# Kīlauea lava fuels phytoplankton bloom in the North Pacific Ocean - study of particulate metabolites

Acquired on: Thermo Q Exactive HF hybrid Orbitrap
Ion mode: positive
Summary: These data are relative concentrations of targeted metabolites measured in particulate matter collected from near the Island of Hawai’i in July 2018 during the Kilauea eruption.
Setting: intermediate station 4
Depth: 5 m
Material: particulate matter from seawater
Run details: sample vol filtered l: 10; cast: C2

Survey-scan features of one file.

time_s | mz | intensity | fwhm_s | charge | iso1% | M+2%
35 | 167.0129 | 3.2e7 | 2 | 1 | 4 | -
35 | 265.0158 | 2.7e7 | 1 | 1 | 20 | 25
35 | 241.9997 | 2.0e7 | 1 | 1 | 22 | 25
35 | 129.0202 | 1.5e7 | 2 | 1 | 8 | -
35 | 143.9969 | 1.1e7 | 2 | - | - | -
35 | 211.0037 | 9.6e6 | 2 | 2 | 40 | -
35 | 169.0459 | 7.4e6 | 3 | 1 | 12 | 14
35 | 111.0099 | 7.1e6 | 2 | - | - | -
35 | 180.0730 | 6.2e6 | 3 | 2 | 13 | -
35 | 199.4958 | 5.8e6 | 2 | 2 | 43 | -
35 | 212.0024 | 4.3e6 | 2 | 2 | 25 | -
35 | 218.9925 | 3.7e6 | 2 | 2 | 26 | -
35 | 168.5650 | 3.6e6 | 3 | - | - | -
35 | 223.9891 | 3.0e6 | 1 | - | - | -
35 | 259.9646 | 3.0e6 | 2 | - | - | -
35 | 260.4627 | 2.8e6 | 2 | 2 | 39 | -
35 | 198.4792 | 2.6e6 | 2 | - | - | -
35 | 190.4904 | 2.5e6 | 2 | - | - | -
35 | 200.4945 | 2.4e6 | 2 | 2 | 24 | -
35 | 187.9877 | 2.1e6 | 2 | - | - | -
35 | 165.0510 | 1.9e6 | 2 | - | - | -
35 | 267.9941 | 1.8e6 | 1 | - | - | -
35 | 102.9707 | 1.5e6 | 2 | - | - | -
35 | 328.4628 | 1.3e6 | 1 | - | - | -
35 | 191.4892 | 1.3e6 | 2 | - | - | -
35 | 273.4616 | 1.3e6 | 2 | - | - | -
35 | 247.9562 | 1.3e6 | 2 | - | - | -
35 | 327.9622 | 1.2e6 | 1 | - | - | -
35 | 219.9912 | 9.7e5 | 2 | - | - | -
36 | 151.0353 | 3.2e8 | 3 | 1 | 5 | 14
36 | 110.0091 | 5.5e7 | 3 | 1 | 2 | 12
36 | 152.0361 | 4.0e7 | 3 | 1 | 8 | 5
36 | 192.0619 | 9.4e6 | 3 | 1 | 12 | 13
36 | 146.0299 | 5.7e6 | 3 | 1 | 15 | 15
36 | 270.9722 | 5.6e6 | 4 | 1 | 24 | 33
36 | 259.4643 | 5.2e6 | 2 | - | - | -
36 | 267.4530 | 3.1e6 | 2 | 2 | 30 | -
36 | 262.0497 | 2.7e6 | 3 | - | - | -
36 | 207.4845 | 1.9e6 | 2 | - | - | -
36 | 351.4539 | 1.8e6 | 2 | - | - | -
36 | 278.9611 | 1.8e6 | 2 | - | - | -
36 | 351.9545 | 1.4e6 | 1 | - | - | -
36 | 268.4515 | 1.4e6 | 2 | - | - | -
36 | 105.0037 | 1.4e6 | 3 | - | - | -
36 | 156.0141 | 1.2e6 | 3 | - | - | -
36 | 311.6172 | 1.2e6 | 1 | - | - | -
36 | 359.4427 | 1.1e6 | 2 | 2 | 45 | -
36 | 109.5610 | 1.1e6 | 2 | - | - | -
36 | 352.4524 | 1.1e6 | 2 | 2 | 66 | -
36 | 168.0254 | 1.1e6 | 2 | - | - | -
36 | 339.9277 | 1.0e6 | 4 | - | - | -
36 | 346.9182 | 1.0e6 | 2 | - | - | -
36 | 188.0618 | 1.0e6 | 3 | - | - | -
36 | 123.0405 | 4.3e8 | 3 | 1 | 4 | 16
36 | 100.0248 | 5.0e7 | 3 | 1 | 2 | 19
36 | 154.5137 | 1.9e7 | 2 | - | - | -
36 | 118.0352 | 7.5e6 | 3 | - | - | -
36 | 101.0256 | 6.6e6 | 3 | - | - | -
36 | 103.0508 | 5.8e6 | 3 | - | - | -
36 | 288.9828 | 4.2e6 | 4 | 1 | 26 | 28
36 | 101.0533 | 2.4e6 | 3 | - | - | -
36 | 91.5429 | 2.3e6 | 3 | - | - | -
36 | 338.9294 | 1.7e6 | 2 | 2 | 59 | -
36 | 356.9220 | 1.5e6 | 2 | - | - | -
36 | 104.0307 | 1.1e6 | 3 | - | - | -
36 | 281.4504 | 9.8e5 | 2 | - | - | -
36 | 408.9197 | 9.6e5 | 3 | - | - | -
36 | 95.0444 | 2.7e7 | 3 | - | - | -
36 | 94.5460 | 2.0e7 | 2 | - | - | -
36 | 165.0678 | 6.2e6 | 3 | - | - | -
36 | 225.4767 | 4.9e6 | 3 | 2 | 35 | -
36 | 222.9872 | 3.3e6 | 3 | 2 | 41 | -
36 | 127.4784 | 2.5e6 | 3 | - | - | -
36 | 332.6041 | 2.0e6 | 2 | 3 | 98 | -
36 | 291.9608 | 1.6e6 | 3 | 2 | 47 | -
36 | 134.4991 | 1.4e6 | 3 | - | - | -
36 | 91.0281 | 1.2e6 | 2 | - | - | -
36 | 198.0050 | 1.2e6 | 3 | - | - | -
36 | 131.4980 | 1.2e6 | 3 | - | - | -
36 | 299.4428 | 1.1e6 | 2 | - | - | -
36 | 327.9445 | 1.1e6 | 2 | - | - | -
36 | 359.4111 | 1.1e6 | 2 | - | - | -
36 | 285.9455 | 1.0e6 | 2 | - | - | -
36 | 316.2772 | 1.0e6 | 2 | - | - | -
36 | 417.8883 | 1.0e6 | 2 | - | - | -
36 | 257.9987 | 9.9e5 | 3 | - | - | -
37 | 94.0456 | 1.3e8 | 3 | 1 | 2 | -
37 | 154.0134 | 9.2e7 | 3 | 2 | 23 | -
37 | 141.0509 | 5.8e7 | 3 | 1 | 4 | 15
37 | 124.0414 | 5.5e7 | 3 | 1 | 5 | 5
37 | 164.0669 | 5.3e7 | 3 | 1 | 6 | 15
37 | 174.5268 | 5.0e7 | 3 | 2 | 22 | -
37 | 102.0343 | 4.9e7 | 3 | - | - | -
37 | 155.0122 | 2.8e7 | 3 | - | - | -
37 | 97.9918 | 2.6e7 | 3 | - | - | -
37 | 142.5055 | 2.4e7 | 3 | - | - | -
37 | 151.5108 | 2.3e7 | 3 | 2 | 24 | -
37 | 175.5255 | 1.6e7 | 3 | - | - | -
37 | 236.9848 | 1.3e7 | 3 | 2 | 33 | -
37 | 139.0180 | 1.3e7 | 3 | - | - | -
